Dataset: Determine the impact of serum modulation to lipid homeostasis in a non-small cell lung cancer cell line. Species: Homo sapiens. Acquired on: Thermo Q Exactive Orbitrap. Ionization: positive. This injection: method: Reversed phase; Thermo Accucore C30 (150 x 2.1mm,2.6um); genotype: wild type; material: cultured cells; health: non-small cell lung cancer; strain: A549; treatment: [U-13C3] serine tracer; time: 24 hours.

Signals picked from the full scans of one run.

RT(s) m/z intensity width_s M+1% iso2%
1779 1018.973 1.5e6 9 69 25
1790 752.728 3.1e6 8 49 10
1790 369.351 8.7e5 9 28 -
1822 341.108 1.1e6 902 - -
1854 781.762 1.1e6 9 26 -
1856 780.759 1.9e6 10 - -
1857 223.063 1.0e6 892 - -
1940 570.301 4.8e6 984 - -
1940 393.194 9.6e5 969 - -
1940 524.270 9.0e5 981 - -
2052 239.106 9.9e6 68 - -
2060 283.069 2.4e6 69 - -
2069 261.088 2.4e6 65 - -
2079 255.100 1.4e6 57 - -
2082 574.254 1.5e6 50 - -
2082 397.146 1.4e6 71 16 -
2091 573.251 5.9e6 50 - -
2091 325.125 4.0e6 68 15 1
2091 589.225 1.8e6 50 24 -
